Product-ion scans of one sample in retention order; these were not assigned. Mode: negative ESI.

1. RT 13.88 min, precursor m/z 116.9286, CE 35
dominant	99.9253, 116.9280
trace	73.0291

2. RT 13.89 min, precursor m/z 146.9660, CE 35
dominant	61.9880
minor	58.9586, 102.9484
trace	56.9430, 59.0136, 90.9710, 100.9329, 118.9658

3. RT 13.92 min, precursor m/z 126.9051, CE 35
dominant	126.9045
trace	87.0626, 121.8328

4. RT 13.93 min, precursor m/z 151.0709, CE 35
dominant	88.0666, 106.0771
major	86.0509, 151.0701
trace	58.0285, 63.9521, 82.0294, 107.0499, 109.0405, 123.0447

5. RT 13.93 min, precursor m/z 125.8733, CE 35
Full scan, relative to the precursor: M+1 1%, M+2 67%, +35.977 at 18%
dominant	125.8728
minor	60.0626, 120.9989

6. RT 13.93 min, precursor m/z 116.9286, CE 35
dominant	99.9255, 116.9282
trace	73.0292

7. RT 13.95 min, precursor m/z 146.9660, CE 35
dominant	61.9880
minor	56.9430, 58.9586, 102.9485
trace	59.0135, 100.9330, 118.9657

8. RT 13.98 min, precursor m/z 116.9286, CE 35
dominant	99.9253, 116.9280
trace	73.0291

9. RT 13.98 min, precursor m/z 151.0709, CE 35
dominant	88.0667, 106.0773
major	151.0704
minor	86.0511
trace	78.0641, 82.0295, 93.0088, 107.0500, 109.0404, 123.0448, 133.0600, 142.9233

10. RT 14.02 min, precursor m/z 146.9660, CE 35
dominant	61.9880
minor	58.9586, 102.9485
trace	56.9430, 59.0135, 90.9711, 100.9328, 118.9659

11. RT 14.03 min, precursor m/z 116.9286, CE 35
dominant	99.9254, 116.9281
trace	73.0292

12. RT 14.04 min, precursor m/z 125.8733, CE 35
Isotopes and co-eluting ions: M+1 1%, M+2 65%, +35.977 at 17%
dominant	125.8728
minor	78.9528

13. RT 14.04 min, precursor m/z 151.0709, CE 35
dominant	88.0666, 106.0771
major	86.0509, 151.0702
trace	54.0785, 82.0296, 109.0403, 133.0595

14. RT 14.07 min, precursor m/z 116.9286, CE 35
dominant	99.9254, 116.9281
trace	73.0292

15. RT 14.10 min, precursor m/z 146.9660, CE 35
dominant	61.9880
major	58.9586
minor	56.9429, 102.9484
trace	59.0135, 100.9328, 118.9660, 130.9389

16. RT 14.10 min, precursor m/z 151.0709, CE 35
dominant	88.0666, 106.0772
major	86.0510, 151.0703
trace	82.0295, 109.0405, 133.0595

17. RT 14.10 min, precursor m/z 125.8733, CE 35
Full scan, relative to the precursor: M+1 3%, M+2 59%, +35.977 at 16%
dominant	125.8728
major	125.0356, 126.0195, 126.0307

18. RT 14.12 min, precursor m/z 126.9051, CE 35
dominant	126.9046
trace	83.0500, 119.9025

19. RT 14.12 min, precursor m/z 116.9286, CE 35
dominant	99.9253, 116.9280
trace	73.0291

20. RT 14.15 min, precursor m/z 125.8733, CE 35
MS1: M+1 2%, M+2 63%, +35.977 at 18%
dominant	125.8728
minor	64.0190, 67.8986, 82.9671

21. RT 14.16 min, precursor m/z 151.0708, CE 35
dominant	88.0666, 106.0772
major	86.0510
minor	151.0703
trace	109.0404, 123.0557, 133.0595

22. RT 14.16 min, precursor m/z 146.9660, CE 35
dominant	61.9880
minor	56.9429, 58.9586, 102.9483
trace	59.0134, 100.9327, 118.9659, 130.9391

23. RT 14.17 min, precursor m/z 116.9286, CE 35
dominant	99.9254, 116.9281
trace	73.0292

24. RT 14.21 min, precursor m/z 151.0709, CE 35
dominant	88.0667, 106.0773
major	86.0511, 151.0704
trace	107.0501, 109.0406, 123.0447, 133.0597

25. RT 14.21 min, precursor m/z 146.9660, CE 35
dominant	61.9881
major	58.9586
minor	56.9430, 102.9485
trace	56.9447, 59.0136, 100.9327, 118.9660, 130.9393

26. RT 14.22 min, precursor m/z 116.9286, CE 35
dominant	99.9253, 116.9280
trace	73.0291

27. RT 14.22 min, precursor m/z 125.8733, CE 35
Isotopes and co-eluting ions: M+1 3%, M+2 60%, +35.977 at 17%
dominant	125.8727
major	64.0189
minor	90.0479, 119.8370

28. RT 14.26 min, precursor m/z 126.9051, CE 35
dominant	126.9045
trace	63.0705, 83.0500, 120.0810

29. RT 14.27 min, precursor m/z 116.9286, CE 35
dominant	99.9255, 116.9282
trace	73.0292

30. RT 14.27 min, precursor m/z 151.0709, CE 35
dominant	88.0667, 106.0773
major	86.0510, 151.0703
trace	81.0456, 82.0295, 107.0501, 108.0459, 108.9680, 109.0405, 133.0598

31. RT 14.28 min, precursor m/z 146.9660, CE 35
dominant	61.9880
major	58.9586
minor	102.9483
trace	56.9429, 59.0135, 90.9710, 100.9328, 118.9658

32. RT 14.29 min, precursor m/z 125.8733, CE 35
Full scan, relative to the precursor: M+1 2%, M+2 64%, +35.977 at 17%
dominant	125.8726
minor	64.0190, 71.9650, 76.9992, 93.0670, 122.1467

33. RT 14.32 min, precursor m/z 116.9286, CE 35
dominant	99.9253, 116.9280
trace	73.0291

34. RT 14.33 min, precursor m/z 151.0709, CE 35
dominant	88.0667, 106.0773
major	86.0511, 151.0704
trace	57.9979, 88.9877, 101.0722, 107.0502, 109.0403, 133.0602

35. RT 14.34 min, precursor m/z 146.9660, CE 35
dominant	61.9881
minor	58.9586, 102.9485
trace	56.9430, 59.0135, 100.9328, 118.9660

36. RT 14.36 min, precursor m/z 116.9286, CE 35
dominant	99.9253, 116.9280
trace	73.0291

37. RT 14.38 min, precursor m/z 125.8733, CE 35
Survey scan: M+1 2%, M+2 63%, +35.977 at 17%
dominant	125.8728
major	52.0189, 55.0186, 59.9436, 64.0190, 69.0126, 75.9968, 122.0184

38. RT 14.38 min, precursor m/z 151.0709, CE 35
dominant	88.0666, 106.0771
major	86.0510
minor	151.0702
trace	99.0047, 107.0499, 120.0407, 123.0558, 133.0596

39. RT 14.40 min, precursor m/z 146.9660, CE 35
dominant	61.9880
minor	58.9586, 102.9484
trace	56.9430, 59.0135, 100.9329, 118.9656

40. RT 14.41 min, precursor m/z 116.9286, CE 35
dominant	99.9254, 116.9281
trace	73.0292

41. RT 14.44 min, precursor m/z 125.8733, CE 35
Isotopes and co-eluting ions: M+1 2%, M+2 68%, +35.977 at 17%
dominant	125.8727
major	64.0190
minor	55.0186, 87.9697

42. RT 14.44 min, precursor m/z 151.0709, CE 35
dominant	88.0666, 106.0771
major	86.0509, 151.0702
trace	82.0293, 107.0497, 107.0612

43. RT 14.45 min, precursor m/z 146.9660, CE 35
dominant	61.9880
minor	58.9586, 102.9485
trace	56.9430, 59.0135, 100.9329, 118.9661

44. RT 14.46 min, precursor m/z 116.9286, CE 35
dominant	99.9253, 116.9279
trace	73.0291

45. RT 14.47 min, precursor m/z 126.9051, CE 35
dominant	126.9045
trace	52.9683, 62.9232, 64.9226, 73.9286, 83.0498

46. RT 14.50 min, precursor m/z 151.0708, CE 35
dominant	88.0666, 106.0772
major	86.0510, 151.0702
trace	82.0293, 88.9877, 107.0501, 123.0450, 123.0559, 133.0598, 148.9641

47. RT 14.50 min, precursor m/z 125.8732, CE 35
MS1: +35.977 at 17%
dominant	125.8728
minor	90.9961

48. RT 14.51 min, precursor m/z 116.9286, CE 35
dominant	99.9253, 116.9280
trace	73.0291

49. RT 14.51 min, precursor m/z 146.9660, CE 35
dominant	61.9879
major	58.9585
minor	56.9429, 102.9483
trace	59.0134, 100.9325, 118.9659

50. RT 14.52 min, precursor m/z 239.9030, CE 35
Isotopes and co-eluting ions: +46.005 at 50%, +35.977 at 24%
dominant	151.9227, 167.9174
minor	65.9098, 93.0248, 141.9503, 163.9640, 167.9245

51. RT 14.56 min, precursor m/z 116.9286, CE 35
dominant	99.9254, 116.9281
trace	73.0292

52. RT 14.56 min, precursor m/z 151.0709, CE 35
dominant	88.0666, 106.0771
major	86.0509, 151.0702
trace	63.0543, 81.0455, 82.0294, 102.0785, 107.0501, 107.0614, 109.0403, 110.8454, 123.0557, 133.0597

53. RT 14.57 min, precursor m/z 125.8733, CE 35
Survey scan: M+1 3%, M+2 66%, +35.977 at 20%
dominant	125.8727
minor	67.0541

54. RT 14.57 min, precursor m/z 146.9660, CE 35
dominant	61.9880
major	58.9586
minor	56.9429, 102.9484
trace	59.0135, 90.9710, 100.9328, 118.9660

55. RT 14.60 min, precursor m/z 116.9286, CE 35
dominant	99.9254, 116.9280
trace	73.0291

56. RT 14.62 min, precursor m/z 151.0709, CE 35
dominant	88.0666, 106.0771
major	86.0510, 151.0703
trace	68.9665, 82.0294, 88.9878, 107.0498

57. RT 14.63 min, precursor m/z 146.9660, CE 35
dominant	61.9880
minor	56.9430, 58.9586, 102.9485
trace	59.0135, 100.9327, 106.9433, 118.9659

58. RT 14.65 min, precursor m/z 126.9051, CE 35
dominant	126.9046
trace	50.0235, 55.0187, 56.9456, 82.9458, 83.0499

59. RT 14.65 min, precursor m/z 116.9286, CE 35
dominant	99.9253, 116.9280
trace	73.0291

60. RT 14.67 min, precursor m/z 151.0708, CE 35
dominant	88.0666, 106.0772
major	86.0510, 151.0702
trace	50.9816, 82.0295, 88.9880, 109.0403, 123.0560, 133.0599

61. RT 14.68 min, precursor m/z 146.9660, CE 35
dominant	61.9880
minor	58.9586, 102.9484
trace	56.9429, 59.0135, 90.9711, 100.9329, 118.9658

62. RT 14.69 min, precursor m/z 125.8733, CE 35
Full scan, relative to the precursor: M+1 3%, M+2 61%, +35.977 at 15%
dominant	125.8728
minor	117.0938

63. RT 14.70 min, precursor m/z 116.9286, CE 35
dominant	99.9254, 116.9281
trace	73.0292

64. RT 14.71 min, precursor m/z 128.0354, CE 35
dominant	128.0348
trace	119.1346

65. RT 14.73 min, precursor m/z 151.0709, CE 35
dominant	88.0666, 106.0771
major	86.0509, 151.0702
trace	69.0339, 81.0456, 82.0294, 86.9329, 109.0405, 123.0557

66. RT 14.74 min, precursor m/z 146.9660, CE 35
dominant	61.9880
minor	58.9586, 102.9484
trace	56.9429, 59.0135, 100.9326

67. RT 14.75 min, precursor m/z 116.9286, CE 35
dominant	99.9254, 116.9281
trace	73.0292

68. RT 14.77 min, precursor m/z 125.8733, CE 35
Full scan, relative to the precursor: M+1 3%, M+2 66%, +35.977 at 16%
dominant	125.8727
minor	52.9730, 55.0298, 66.9683, 72.1065, 98.0247

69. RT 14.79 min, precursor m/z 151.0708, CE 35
dominant	88.0666, 106.0771
major	86.0509, 151.0701
trace	63.0692, 73.0296, 79.0028, 82.0295, 109.0403, 123.0558, 133.0594

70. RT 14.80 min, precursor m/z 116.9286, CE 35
dominant	99.9254, 116.9281
trace	73.0291

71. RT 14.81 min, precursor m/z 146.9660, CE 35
dominant	61.9880
major	58.9586
minor	102.9485
trace	56.9430, 59.0135, 100.9329, 118.9659

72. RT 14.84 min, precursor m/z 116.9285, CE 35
dominant	99.9254, 116.9281
trace	73.0292

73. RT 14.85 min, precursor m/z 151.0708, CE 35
dominant	88.0667, 106.0773
major	86.0510, 151.0703
trace	58.0263, 78.0437, 82.0295, 88.9878, 107.0499, 109.0402

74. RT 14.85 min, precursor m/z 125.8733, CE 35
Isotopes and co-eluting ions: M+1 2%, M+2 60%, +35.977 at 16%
dominant	125.8728
major	71.9831, 78.9821

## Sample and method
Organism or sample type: Homo sapiens
Acquired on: Thermo Orbitrap Fusion Lumos Tribrid
Clinical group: leukemia
Material: pre-infusion CD19 CAR-T cells
Method: reversed-phase negative mode
Sample: outcome: Short term responders; sample source: CAR-T cells
Project: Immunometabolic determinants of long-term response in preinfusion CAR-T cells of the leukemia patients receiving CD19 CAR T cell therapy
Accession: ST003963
